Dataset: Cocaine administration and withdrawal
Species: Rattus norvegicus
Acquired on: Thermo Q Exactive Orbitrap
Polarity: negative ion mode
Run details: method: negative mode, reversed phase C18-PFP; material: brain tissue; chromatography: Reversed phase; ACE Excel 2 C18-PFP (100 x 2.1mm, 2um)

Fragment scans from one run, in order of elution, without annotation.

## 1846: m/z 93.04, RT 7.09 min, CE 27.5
mass | intensity
92.90 | 100

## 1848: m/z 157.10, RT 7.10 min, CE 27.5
mass | intensity
85.14 | 2
101.01 | 5
101.82 | 1
111.07 | 1
112.39 | 2
113.12 | 7
113.96 | 3
126.06 | 1
127.13 | 1
127.73 | 1
128.89 | 1
138.16 | 1
139.00 | 6
140.10 | 1
142.02 | 1
157.06 | 100

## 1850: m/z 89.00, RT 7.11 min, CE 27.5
mass | intensity
88.86 | 100

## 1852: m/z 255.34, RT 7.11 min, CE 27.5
mass | intensity
113.06 | 2
150.13 | 3
151.76 | 4
181.18 | 6
192.10 | 6
210.38 | 7
233.83 | 3
236.81 | 100
238.02 | 25
241.03 | 3
241.93 | 2
245.07 | 10
246.18 | 16
247.02 | 4
255.15 | 32

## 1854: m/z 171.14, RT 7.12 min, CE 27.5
mass | intensity
81.79 | 2
82.96 | 1
96.92 | 1
98.14 | 1
108.99 | 2
125.12 | 4
126.38 | 10
127.11 | 21
128.23 | 2
139.13 | 1
140.97 | 6
143.17 | 1
151.97 | 8
153.09 | 15
154.01 | 5
171.12 | 100

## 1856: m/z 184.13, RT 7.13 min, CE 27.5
mass | intensity
56.98 | 8
69.00 | 5
84.78 | 4
89.05 | 76
92.13 | 3
92.90 | 3
95.95 | 11
96.80 | 7
101.18 | 2
101.91 | 7
111.29 | 3
115.07 | 5
115.97 | 6
119.12 | 5
121.13 | 3
123.00 | 5
127.86 | 3
137.05 | 12
138.98 | 100
140.07 | 10
141.06 | 39
142.11 | 2
143.22 | 4
152.95 | 11
156.60 | 5
164.94 | 66
165.95 | 41
166.93 | 20
167.82 | 9
183.94 | 11

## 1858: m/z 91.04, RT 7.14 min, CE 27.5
mass | intensity
59.05 | 7
70.88 | 5
89.07 | 4
90.86 | 100

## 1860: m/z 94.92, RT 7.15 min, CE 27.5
mass | intensity
93.94 | 8
94.88 | 100

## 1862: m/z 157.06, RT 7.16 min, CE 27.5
mass | intensity
58.97 | 1
84.93 | 1
99.10 | 2
100.65 | 1
111.06 | 1
112.10 | 1
113.06 | 8
126.53 | 2
129.15 | 1
138.05 | 2
139.06 | 4
157.04 | 100

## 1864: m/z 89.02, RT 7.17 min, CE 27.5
mass | intensity
58.97 | 1
88.99 | 100

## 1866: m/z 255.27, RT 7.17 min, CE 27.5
mass | intensity
169.21 | 2
180.30 | 2
210.80 | 8
227.07 | 3
232.28 | 2
234.10 | 6
236.78 | 100
237.56 | 5
238.21 | 9
245.71 | 9
246.67 | 4
255.28 | 9

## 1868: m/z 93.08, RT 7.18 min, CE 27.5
mass | intensity
90.93 | 1
93.00 | 100

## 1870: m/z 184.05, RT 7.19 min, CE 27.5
mass | intensity
57.00 | 11
68.86 | 7
72.99 | 11
82.95 | 7
88.98 | 65
96.03 | 7
97.66 | 7
100.96 | 20
111.00 | 2
113.26 | 9
114.08 | 2
121.21 | 10
122.63 | 3
125.25 | 3
135.23 | 3
139.05 | 100
140.06 | 41
140.94 | 9
153.61 | 11
154.86 | 20
155.99 | 4
156.88 | 8
163.09 | 2
165.10 | 85
166.22 | 12
166.97 | 6
170.95 | 7
175.01 | 10

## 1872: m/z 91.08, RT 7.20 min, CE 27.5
mass | intensity
58.89 | 6
70.96 | 10
88.97 | 4
90.92 | 100

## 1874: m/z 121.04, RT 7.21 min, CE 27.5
mass | intensity
77.09 | 2
93.08 | 2
120.86 | 100

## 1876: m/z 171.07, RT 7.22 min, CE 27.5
mass | intensity
74.86 | 2
78.91 | 1
83.21 | 2
85.14 | 1
87.31 | 1
96.96 | 1
99.73 | 2
109.15 | 3
111.07 | 1
125.10 | 5
126.95 | 26
127.57 | 2
128.19 | 3
139.61 | 1
142.08 | 2
142.89 | 2
151.98 | 6
152.95 | 10
158.06 | 2
171.09 | 100

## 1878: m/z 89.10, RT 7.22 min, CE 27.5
mass | intensity
87.88 | 11
88.97 | 100

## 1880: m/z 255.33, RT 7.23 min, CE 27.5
mass | intensity
180.11 | 3
209.31 | 6
211.02 | 12
212.22 | 7
214.08 | 5
222.29 | 2
226.89 | 3
232.91 | 5
236.21 | 21
236.88 | 100
237.59 | 19
242.83 | 3
245.09 | 24
246.07 | 6
246.90 | 13
254.99 | 36

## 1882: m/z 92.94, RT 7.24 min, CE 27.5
mass | intensity
92.88 | 100

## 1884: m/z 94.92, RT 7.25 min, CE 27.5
mass | intensity
94.14 | 14
94.92 | 100

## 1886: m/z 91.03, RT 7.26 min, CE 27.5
mass | intensity
59.00 | 6
71.01 | 7
89.01 | 4
90.98 | 100

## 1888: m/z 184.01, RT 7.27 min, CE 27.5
mass | intensity
56.98 | 3
68.81 | 5
88.97 | 53
96.81 | 2
100.78 | 18
102.15 | 3
109.01 | 4
121.09 | 3
121.92 | 7
123.15 | 5
124.93 | 12
126.94 | 3
138.89 | 100
140.04 | 22
141.75 | 12
150.83 | 9
164.98 | 62
166.01 | 19
167.02 | 3
183.85 | 4

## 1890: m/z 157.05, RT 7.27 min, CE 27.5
mass | intensity
91.87 | 1
111.05 | 2
112.73 | 11
113.77 | 1
125.11 | 1
125.92 | 1
128.03 | 1
138.95 | 9
147.03 | 2
157.11 | 100

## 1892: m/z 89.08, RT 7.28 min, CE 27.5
mass | intensity
88.28 | 14
88.91 | 100

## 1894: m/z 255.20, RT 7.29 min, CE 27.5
mass | intensity
124.62 | 3
157.18 | 2
174.85 | 3
194.05 | 7
197.31 | 2
208.12 | 3
209.73 | 4
210.68 | 29
225.77 | 4
226.86 | 10
232.36 | 3
235.81 | 23
236.91 | 100
237.81 | 14
238.57 | 2
240.53 | 21
244.98 | 4
246.03 | 24
255.05 | 25

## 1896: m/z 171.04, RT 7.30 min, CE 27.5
mass | intensity
59.04 | 1
75.00 | 1
86.88 | 1
98.97 | 1
106.01 | 1
108.74 | 1
122.94 | 6
124.97 | 3
125.99 | 3
127.01 | 20
135.03 | 1
138.99 | 1
142.97 | 1
152.02 | 5
153.06 | 10
162.98 | 1
171.02 | 100

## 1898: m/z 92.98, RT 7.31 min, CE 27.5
mass | intensity
91.87 | 1
92.90 | 100

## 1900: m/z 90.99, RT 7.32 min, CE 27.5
mass | intensity
59.02 | 7
70.91 | 8
89.01 | 6
91.00 | 100

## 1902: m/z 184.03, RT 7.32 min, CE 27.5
mass | intensity
56.99 | 16
58.75 | 2
68.83 | 5
88.80 | 92
94.98 | 4
97.13 | 6
108.23 | 4
111.00 | 4
112.97 | 17
120.84 | 9
123.17 | 19
124.90 | 21
126.06 | 15
126.95 | 3
136.93 | 9
138.91 | 100
139.99 | 6
141.18 | 32
147.97 | 2
150.59 | 3
154.08 | 6
155.30 | 3
156.85 | 7
165.02 | 89
166.81 | 5

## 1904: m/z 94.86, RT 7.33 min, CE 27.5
mass | intensity
94.01 | 11
94.92 | 100

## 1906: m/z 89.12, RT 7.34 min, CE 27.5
mass | intensity
87.84 | 7
89.02 | 100

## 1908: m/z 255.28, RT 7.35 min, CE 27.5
mass | intensity
183.03 | 4
192.33 | 2
210.21 | 6
211.03 | 11
234.01 | 4
236.84 | 100
237.94 | 14
239.19 | 2
245.92 | 25
246.97 | 9
255.09 | 25

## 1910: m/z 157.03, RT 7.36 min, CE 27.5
mass | intensity
94.96 | 1
100.95 | 1
110.93 | 1
113.06 | 7
113.87 | 1
115.98 | 1
129.11 | 1
138.87 | 7
157.00 | 100

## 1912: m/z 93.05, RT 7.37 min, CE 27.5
mass | intensity
92.86 | 100

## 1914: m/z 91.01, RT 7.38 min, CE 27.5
mass | intensity
58.91 | 7
70.96 | 8
88.96 | 3
90.87 | 100

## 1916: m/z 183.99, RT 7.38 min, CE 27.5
mass | intensity
56.99 | 8
68.86 | 25
88.97 | 72
101.12 | 21
104.95 | 3
111.06 | 6
125.05 | 4
139.04 | 70
140.27 | 6
141.19 | 20
147.22 | 4
148.10 | 4
150.89 | 5
153.05 | 4
153.96 | 6
154.98 | 5
156.24 | 7
165.08 | 100
165.97 | 13
167.22 | 8
167.85 | 5

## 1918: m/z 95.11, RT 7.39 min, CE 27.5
mass | intensity
94.19 | 21
94.91 | 100

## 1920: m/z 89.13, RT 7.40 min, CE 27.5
mass | intensity
87.89 | 10
89.00 | 100

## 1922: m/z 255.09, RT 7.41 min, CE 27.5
mass | intensity
112.83 | 5
170.98 | 5
191.99 | 2
211.04 | 6
211.90 | 2
214.20 | 4
231.81 | 4
233.04 | 4
236.27 | 30
236.95 | 100
237.87 | 9
242.47 | 3
245.18 | 16
246.17 | 28
255.18 | 37

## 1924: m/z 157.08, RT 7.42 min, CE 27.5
mass | intensity
71.05 | 1
84.95 | 1
100.95 | 1
110.86 | 1
112.00 | 1
112.97 | 7
127.96 | 1
129.11 | 1
137.05 | 1
139.13 | 4
157.11 | 100
